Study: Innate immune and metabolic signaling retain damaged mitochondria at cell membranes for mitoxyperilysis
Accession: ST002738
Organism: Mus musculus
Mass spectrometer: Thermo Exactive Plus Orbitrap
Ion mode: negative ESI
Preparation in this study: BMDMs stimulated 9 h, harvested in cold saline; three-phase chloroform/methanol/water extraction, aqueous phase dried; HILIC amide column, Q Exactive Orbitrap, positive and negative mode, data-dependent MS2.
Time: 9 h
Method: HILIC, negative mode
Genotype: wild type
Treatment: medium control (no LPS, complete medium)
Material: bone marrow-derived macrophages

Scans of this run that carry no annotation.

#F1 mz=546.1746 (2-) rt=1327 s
big peaks (over 40%): 101.0244 / 89.0243 / 113.0244 / 179.0564 / 119.0351 / 161.0462
mid-size peaks (10 to 40%): 91.6326 / 125.0244 / 221.0672 / 323.0986

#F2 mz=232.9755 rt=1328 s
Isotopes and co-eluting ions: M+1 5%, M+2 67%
big peaks (over 40%): 59.0133
small peaks (up to 10%): 188.9856 / 144.9961

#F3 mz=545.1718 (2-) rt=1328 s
big peaks (over 40%): 101.0245 / 125.0244 / 89.0243 / 119.0350
mid-size peaks (10 to 40%): 113.0246 / 179.0569 / 91.6319 / 545.1719 / 873.8234 / 1051.5670

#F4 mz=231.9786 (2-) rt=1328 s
big peaks (over 40%): 59.0133
small peaks (up to 10%): 187.9888 / 231.9784

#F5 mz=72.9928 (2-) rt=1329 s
big peaks (over 40%): 72.9927
small peaks (up to 10%): 61.2610 / 75.4209 / 55.5408

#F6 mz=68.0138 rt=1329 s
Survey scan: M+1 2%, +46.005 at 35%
big peaks (over 40%): 68.0138 / 50.0030
small peaks (up to 10%): 65.9980

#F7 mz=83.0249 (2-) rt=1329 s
big peaks (over 40%): 83.0249
mid-size peaks (10 to 40%): 91.6316 / 91.6348
small peaks (up to 10%): 78.5847 / 94.0545 / 68.0013 / 81.4498 / 86.0292 / 98.7491 / 59.3749

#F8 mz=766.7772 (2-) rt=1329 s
big peaks (over 40%): 196.0728 / 179.0562 / 214.0834 / 179.0466 / 113.0358 / 424.1456
mid-size peaks (10 to 40%): 119.0350 / 125.0245 / 202.0723 / 184.0622

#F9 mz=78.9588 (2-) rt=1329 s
big peaks (over 40%): 78.9588

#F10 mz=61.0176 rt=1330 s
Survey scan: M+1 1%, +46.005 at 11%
big peaks (over 40%): 61.0176
small peaks (up to 10%): 60.9926

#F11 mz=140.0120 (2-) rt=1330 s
big peaks (over 40%): 78.9588
mid-size peaks (10 to 40%): 140.0119
small peaks (up to 10%): 59.0132 / 82.0409 / 83.0248

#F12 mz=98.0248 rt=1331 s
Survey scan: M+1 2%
big peaks (over 40%): 98.0248
small peaks (up to 10%): 91.6337 / 78.2923 / 89.1138 / 80.1599 / 78.7387 / 87.5672 / 52.8295 / 62.3605 / 52.6157

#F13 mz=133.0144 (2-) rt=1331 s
big peaks (over 40%): 115.0038 / 133.0144
mid-size peaks (10 to 40%): 71.0135
small peaks (up to 10%): 72.9928 / 89.0243 / 59.0133

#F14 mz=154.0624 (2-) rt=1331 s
big peaks (over 40%): 154.0623
mid-size peaks (10 to 40%): 137.0358 / 93.0457 / 110.0724
small peaks (up to 10%): 81.0455 / 136.0516 / 72.0087 / 78.9587 / 108.0568 / 109.0407

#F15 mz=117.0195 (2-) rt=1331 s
big peaks (over 40%): 73.0292
mid-size peaks (10 to 40%): 117.0194
small peaks (up to 10%): 99.0089 / 59.0133 / 99.9258 / 71.0498

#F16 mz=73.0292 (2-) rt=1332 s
big peaks (over 40%): 73.0291
small peaks (up to 10%): 51.6287 / 86.8529 / 64.0140 / 53.8397 / 52.1059 / 53.7082

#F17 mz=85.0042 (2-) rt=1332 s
big peaks (over 40%): 91.6339 / 85.0041
mid-size peaks (10 to 40%): 91.7262 / 80.0533 / 64.8633 / 52.8462 / 75.1635 / 60.4972 / 57.0950 / 64.3929

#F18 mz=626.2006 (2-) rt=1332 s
big peaks (over 40%): 179.0563 / 221.0671 / 161.0455 / 119.0352 / 101.0245
mid-size peaks (10 to 40%): 125.0246 / 113.0245 / 383.1206 / 707.2285 / 89.0243

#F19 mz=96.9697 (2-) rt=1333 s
big peaks (over 40%): 78.9588
mid-size peaks (10 to 40%): 96.9696

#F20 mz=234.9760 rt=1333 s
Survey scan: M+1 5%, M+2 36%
big peaks (over 40%): 59.0133
small peaks (up to 10%): 131.9728 / 175.9626 / 130.9650

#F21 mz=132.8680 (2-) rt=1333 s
big peaks (over 40%): 115.0038 / 132.8680 / 71.0135
small peaks (up to 10%): 72.9928 / 89.0243

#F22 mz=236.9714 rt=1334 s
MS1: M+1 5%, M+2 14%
big peaks (over 40%): 59.0133
small peaks (up to 10%): 78.9588 / 177.9589 / 133.9681 / 112.0777 / 91.9579 / 59.9434

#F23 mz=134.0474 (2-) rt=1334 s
big peaks (over 40%): 134.0473
small peaks (up to 10%): 116.0071 / 107.0363 / 91.6329 / 107.0255 / 72.0168 / 152.0469 / 64.9506 / 131.3813 / 113.9924

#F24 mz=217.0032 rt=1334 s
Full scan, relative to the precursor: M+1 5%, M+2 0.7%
big peaks (over 40%): 59.0133 / 174.9926
mid-size peaks (10 to 40%): 96.9696 / 217.0032 / 78.9587
small peaks (up to 10%): 123.0563 / 210.0326 / 202.8098 / 205.1722 / 97.9710

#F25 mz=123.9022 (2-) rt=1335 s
big peaks (over 40%): 123.9021
small peaks (up to 10%): 124.0405 / 124.0074

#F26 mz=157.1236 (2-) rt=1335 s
big peaks (over 40%): 157.1235
small peaks (up to 10%): 59.0132 / 96.9695 / 113.0972 / 97.0660 / 139.0766 / 113.0608 / 78.9588 / 82.1834 / 111.0817

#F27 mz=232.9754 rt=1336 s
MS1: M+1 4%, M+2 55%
big peaks (over 40%): 59.0133
small peaks (up to 10%): 188.9858 / 60.0166 / 232.9758 / 144.9961

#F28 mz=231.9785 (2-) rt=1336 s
big peaks (over 40%): 59.0133
small peaks (up to 10%): 187.9889

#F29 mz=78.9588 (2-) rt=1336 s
big peaks (over 40%): 78.9588
small peaks (up to 10%): 63.9620

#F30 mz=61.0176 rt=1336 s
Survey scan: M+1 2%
big peaks (over 40%): 61.0176
small peaks (up to 10%): 60.9881 / 60.9926

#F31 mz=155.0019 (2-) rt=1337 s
big peaks (over 40%): 96.9696
mid-size peaks (10 to 40%): 78.9588 / 75.0826 / 112.0463 / 115.9242 / 55.9783 / 75.2476 / 103.8594 / 63.2336 / 117.4356

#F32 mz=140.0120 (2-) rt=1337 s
big peaks (over 40%): 78.9588
small peaks (up to 10%): 140.0121

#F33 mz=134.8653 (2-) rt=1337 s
big peaks (over 40%): 134.8655
small peaks (up to 10%): 75.0084

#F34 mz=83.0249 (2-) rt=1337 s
big peaks (over 40%): 83.0249
small peaks (up to 10%): 68.0011 / 65.0141 / 94.1563 / 59.8633 / 85.1495 / 91.7058 / 61.0350 / 88.7568 / 76.5527

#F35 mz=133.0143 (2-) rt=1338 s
big peaks (over 40%): 115.0037 / 133.0144
mid-size peaks (10 to 40%): 71.0135
small peaks (up to 10%): 72.9927 / 89.0243

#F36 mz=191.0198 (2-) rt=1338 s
big peaks (over 40%): 111.0088 / 87.0086
mid-size peaks (10 to 40%): 85.0293 / 191.0201
small peaks (up to 10%): 129.0195 / 57.0340 / 173.0091 / 59.0133 / 91.6331

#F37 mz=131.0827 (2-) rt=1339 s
big peaks (over 40%): 131.0827
small peaks (up to 10%): 87.0449 / 85.0769 / 83.0612 / 113.0722

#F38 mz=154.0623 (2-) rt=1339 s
big peaks (over 40%): 154.0624
mid-size peaks (10 to 40%): 93.0458 / 137.0358 / 110.0724
small peaks (up to 10%): 136.0517 / 72.0087 / 81.0455 / 108.0568 / 78.9588 / 80.0377

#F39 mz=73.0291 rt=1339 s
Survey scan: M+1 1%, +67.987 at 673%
big peaks (over 40%): 73.0292
small peaks (up to 10%): 64.6822 / 57.5881

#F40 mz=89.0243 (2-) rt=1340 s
big peaks (over 40%): 89.0243
small peaks (up to 10%): 60.9925 / 59.0133 / 106.3008 / 86.0860 / 85.6796 / 71.5750 / 77.5442 / 99.5263 / 73.5016

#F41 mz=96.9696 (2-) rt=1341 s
big peaks (over 40%): 78.9588
mid-size peaks (10 to 40%): 96.9696

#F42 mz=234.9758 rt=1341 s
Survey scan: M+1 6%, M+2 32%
big peaks (over 40%): 59.0133
small peaks (up to 10%): 131.9728 / 175.9627

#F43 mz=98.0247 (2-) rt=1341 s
big peaks (over 40%): 98.0248
small peaks (up to 10%): 78.9587 / 117.2828 / 116.9296 / 93.5582 / 108.3704 / 70.7640 / 100.5525 / 73.7412 / 68.0410

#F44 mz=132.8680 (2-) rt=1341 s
big peaks (over 40%): 115.0037 / 132.8680 / 71.0135
mid-size peaks (10 to 40%): 72.9927
small peaks (up to 10%): 89.0243 / 59.0133 / 96.9696

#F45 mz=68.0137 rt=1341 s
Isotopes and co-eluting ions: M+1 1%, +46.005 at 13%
big peaks (over 40%): 68.0138 / 50.0030
small peaks (up to 10%): 65.9981 / 66.4617 / 55.1220 / 62.2343 / 54.7209

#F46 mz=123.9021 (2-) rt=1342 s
big peaks (over 40%): 123.9021
small peaks (up to 10%): 82.0408

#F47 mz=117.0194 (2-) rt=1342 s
big peaks (over 40%): 73.0291
mid-size peaks (10 to 40%): 117.0194 / 99.0089
small peaks (up to 10%): 59.0133 / 99.9259 / 71.0498 / 90.0097 / 133.0984 / 125.4612 / 131.8924

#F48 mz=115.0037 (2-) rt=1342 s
big peaks (over 40%): 71.0498 / 71.0135
mid-size peaks (10 to 40%): 97.0295 / 73.0404 / 59.0133
small peaks (up to 10%): 115.0036 / 69.0342 / 82.4883 / 75.1032 / 118.0754

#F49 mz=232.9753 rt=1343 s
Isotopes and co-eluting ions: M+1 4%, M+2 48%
big peaks (over 40%): 59.0133
small peaks (up to 10%): 188.9857 / 173.1044 / 131.0827 / 144.9961 / 232.9751

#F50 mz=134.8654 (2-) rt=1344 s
big peaks (over 40%): 134.8655
small peaks (up to 10%): 75.0085 / 117.0080 / 91.0551 / 61.6535

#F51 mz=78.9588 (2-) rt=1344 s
big peaks (over 40%): 78.9588

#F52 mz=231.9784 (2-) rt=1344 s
big peaks (over 40%): 59.0133
mid-size peaks (10 to 40%): 187.9887
small peaks (up to 10%): 143.9990 / 125.2847 / 132.0864

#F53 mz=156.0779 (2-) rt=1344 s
big peaks (over 40%): 156.0780 / 114.0561
small peaks (up to 10%): 81.4311 / 118.2887 / 63.4928 / 151.2952 / 152.9296 / 171.3129 / 105.4751 / 54.5989

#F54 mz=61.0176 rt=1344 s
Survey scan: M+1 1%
big peaks (over 40%): 61.0176
small peaks (up to 10%): 60.9881 / 60.9926

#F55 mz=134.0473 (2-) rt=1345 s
big peaks (over 40%): 134.0473
mid-size peaks (10 to 40%): 116.0071
small peaks (up to 10%): 72.0168 / 107.0252 / 107.0363 / 71.0134 / 65.0140 / 91.6340 / 92.6104 / 92.8988

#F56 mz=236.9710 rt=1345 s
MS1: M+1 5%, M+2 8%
big peaks (over 40%): 59.0133
small peaks (up to 10%): 133.9683 / 177.9585 / 79.9572 / 194.9821 / 207.0377 / 70.9808

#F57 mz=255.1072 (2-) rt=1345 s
big peaks (over 40%): 131.0827 / 173.1045
small peaks (up to 10%): 156.0782 / 154.5125 / 155.1442 / 194.9414 / 117.5417 / 198.8971 / 57.9551 / 80.0790

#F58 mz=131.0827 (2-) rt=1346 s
big peaks (over 40%): 131.0827
small peaks (up to 10%): 83.0613 / 87.0450 / 97.8979 / 113.9553 / 63.8744 / 136.7541 / 65.1124 / 82.3345 / 85.0658

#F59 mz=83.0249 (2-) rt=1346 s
big peaks (over 40%): 83.0249
small peaks (up to 10%): 68.0012 / 65.0141 / 98.2678 / 65.6104 / 61.5165 / 79.7619 / 54.0294 / 68.9407

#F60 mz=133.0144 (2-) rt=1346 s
big peaks (over 40%): 115.0038 / 133.0144 / 71.0135
small peaks (up to 10%): 72.9928 / 89.0243

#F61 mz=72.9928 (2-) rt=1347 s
big peaks (over 40%): 72.9928
small peaks (up to 10%): 88.9279 / 58.9927 / 81.5759 / 69.2795 / 60.8360 / 71.1603

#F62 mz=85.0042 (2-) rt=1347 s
big peaks (over 40%): 85.0042
mid-size peaks (10 to 40%): 57.9928
small peaks (up to 10%): 51.8521 / 53.2353 / 67.7612 / 62.4416 / 76.6747 / 93.6188 / 52.8394 / 78.1757

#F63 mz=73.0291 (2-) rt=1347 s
big peaks (over 40%): 73.0291
small peaks (up to 10%): 89.6997 / 60.7920 / 67.3065 / 89.1019 / 89.4997 / 88.4254 / 65.5411 / 53.5941 / 59.1516

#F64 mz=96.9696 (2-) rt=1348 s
big peaks (over 40%): 78.9588
mid-size peaks (10 to 40%): 96.9696

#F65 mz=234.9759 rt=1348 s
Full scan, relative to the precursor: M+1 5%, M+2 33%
big peaks (over 40%): 59.0133
small peaks (up to 10%): 131.9728 / 175.9627 / 87.9828 / 61.0175

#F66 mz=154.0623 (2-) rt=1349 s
big peaks (over 40%): 154.0624
mid-size peaks (10 to 40%): 137.0358 / 93.0458 / 110.0724
small peaks (up to 10%): 136.0518 / 108.0569 / 72.0087 / 81.0457 / 80.0378 / 67.0297

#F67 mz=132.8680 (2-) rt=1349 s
big peaks (over 40%): 115.0038 / 132.8680 / 71.0135
small peaks (up to 10%): 72.9928 / 89.0243

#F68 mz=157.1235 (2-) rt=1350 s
big peaks (over 40%): 157.1235
small peaks (up to 10%): 97.0659 / 113.0972 / 59.0132 / 112.9224 / 139.0765 / 96.9696 / 113.0608 / 130.0413 / 85.0656

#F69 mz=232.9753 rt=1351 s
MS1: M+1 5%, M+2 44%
big peaks (over 40%): 59.0133
small peaks (up to 10%): 188.9857 / 144.9960

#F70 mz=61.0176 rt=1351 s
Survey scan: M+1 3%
big peaks (over 40%): 61.0176
small peaks (up to 10%): 60.9926

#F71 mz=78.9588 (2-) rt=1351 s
big peaks (over 40%): 78.9588
small peaks (up to 10%): 62.9636

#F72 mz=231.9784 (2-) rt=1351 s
big peaks (over 40%): 59.0133
mid-size peaks (10 to 40%): 187.9888

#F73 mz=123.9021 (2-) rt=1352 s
big peaks (over 40%): 123.9022
small peaks (up to 10%): 91.6330

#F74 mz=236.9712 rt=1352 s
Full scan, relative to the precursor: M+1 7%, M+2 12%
big peaks (over 40%): 59.0133
small peaks (up to 10%): 133.9682 / 177.9582 / 79.9571 / 194.9816 / 209.9477

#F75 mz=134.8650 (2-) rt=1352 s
big peaks (over 40%): 134.8655
small peaks (up to 10%): 75.0084

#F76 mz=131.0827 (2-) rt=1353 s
big peaks (over 40%): 131.0827
small peaks (up to 10%): 113.0721 / 85.0769 / 83.0612 / 91.6333

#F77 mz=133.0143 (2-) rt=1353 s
big peaks (over 40%): 115.0038 / 133.0144 / 71.0135
small peaks (up to 10%): 72.9928 / 89.0243

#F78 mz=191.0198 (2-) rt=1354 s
big peaks (over 40%): 111.0089 / 87.0086
mid-size peaks (10 to 40%): 85.0293 / 191.0199
small peaks (up to 10%): 129.0195 / 59.0133 / 57.0340 / 131.9730 / 87.9829 / 173.0096

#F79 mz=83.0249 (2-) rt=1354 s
big peaks (over 40%): 83.0249
mid-size peaks (10 to 40%): 65.0140
small peaks (up to 10%): 68.0012 / 66.0669 / 61.5013 / 65.9981 / 58.0615 / 50.8099 / 67.8901 / 98.2768

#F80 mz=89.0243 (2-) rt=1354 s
big peaks (over 40%): 89.0243
mid-size peaks (10 to 40%): 59.0133
small peaks (up to 10%): 60.9925 / 98.3495 / 64.0828 / 57.6037 / 61.8045 / 71.0134 / 93.7916 / 79.3604

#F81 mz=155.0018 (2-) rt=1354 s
big peaks (over 40%): 96.9695
mid-size peaks (10 to 40%): 170.1209 / 78.9587 / 91.8747 / 61.2110 / 120.0074 / 127.5454 / 62.3072 / 91.7763 / 63.6989

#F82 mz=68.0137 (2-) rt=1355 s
big peaks (over 40%): 68.0138 / 50.0030
small peaks (up to 10%): 65.9981

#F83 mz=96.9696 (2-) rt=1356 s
big peaks (over 40%): 78.9588
mid-size peaks (10 to 40%): 96.9696

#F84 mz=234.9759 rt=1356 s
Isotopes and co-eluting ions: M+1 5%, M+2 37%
big peaks (over 40%): 59.0133
small peaks (up to 10%): 131.9728 / 175.9626

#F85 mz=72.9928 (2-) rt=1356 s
big peaks (over 40%): 72.9928
small peaks (up to 10%): 68.7722 / 58.1569 / 76.9422 / 58.9792 / 59.8718 / 66.4886 / 56.0074 / 51.4301 / 58.2812

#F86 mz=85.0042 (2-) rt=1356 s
big peaks (over 40%): 85.0042
small peaks (up to 10%): 57.9929 / 65.6479 / 87.3553 / 95.4750 / 67.6759 / 60.7097 / 61.2361 / 77.1204 / 61.1286

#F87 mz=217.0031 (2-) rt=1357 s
big peaks (over 40%): 59.0133
mid-size peaks (10 to 40%): 174.9926 / 217.0034 / 96.9696
small peaks (up to 10%): 145.0984 / 91.6336 / 78.9588 / 120.9195 / 222.6376 / 163.0665

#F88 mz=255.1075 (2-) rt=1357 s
big peaks (over 40%): 131.0827 / 173.1045
small peaks (up to 10%): 156.0785 / 278.7277 / 228.2787 / 273.8595 / 172.5433 / 102.4227 / 150.2984 / 110.7994

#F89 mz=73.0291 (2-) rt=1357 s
big peaks (over 40%): 73.0291
small peaks (up to 10%): 58.6128 / 52.2225 / 69.6005 / 55.5404 / 71.2837 / 56.1092

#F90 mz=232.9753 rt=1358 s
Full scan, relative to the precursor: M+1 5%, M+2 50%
big peaks (over 40%): 59.0133
small peaks (up to 10%): 188.9858 / 144.9960 / 131.0828

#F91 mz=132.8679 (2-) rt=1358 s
big peaks (over 40%): 132.8679 / 115.0037
mid-size peaks (10 to 40%): 71.0135
small peaks (up to 10%): 72.9928 / 89.0243

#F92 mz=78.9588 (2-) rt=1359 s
big peaks (over 40%): 78.9588
small peaks (up to 10%): 62.9636

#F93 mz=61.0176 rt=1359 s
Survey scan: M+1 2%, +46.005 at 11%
big peaks (over 40%): 61.0176
small peaks (up to 10%): 60.9880 / 60.9925

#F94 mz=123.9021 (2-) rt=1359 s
big peaks (over 40%): 123.9021
small peaks (up to 10%): 124.0518 / 124.0404 / 124.0077

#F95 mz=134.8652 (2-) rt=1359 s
big peaks (over 40%): 134.8655
small peaks (up to 10%): 75.0085 / 117.0080 / 91.0552

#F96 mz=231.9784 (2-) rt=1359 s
big peaks (over 40%): 59.0133
small peaks (up to 10%): 187.9889

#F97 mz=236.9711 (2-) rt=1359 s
big peaks (over 40%): 59.0133
small peaks (up to 10%): 133.9682 / 177.9582 / 194.9819 / 209.9478

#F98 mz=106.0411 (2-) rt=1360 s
big peaks (over 40%): 106.0411
mid-size peaks (10 to 40%): 65.0140
small peaks (up to 10%): 64.0188 / 57.0939 / 85.0394 / 94.2974 / 66.0221 / 60.5194 / 104.3480 / 52.5684

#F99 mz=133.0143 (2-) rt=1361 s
big peaks (over 40%): 115.0038 / 133.0144 / 71.0135
small peaks (up to 10%): 72.9928 / 89.0243

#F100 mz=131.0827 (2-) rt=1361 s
big peaks (over 40%): 131.0827
small peaks (up to 10%): 87.0449 / 83.0613 / 85.0769 / 85.0656
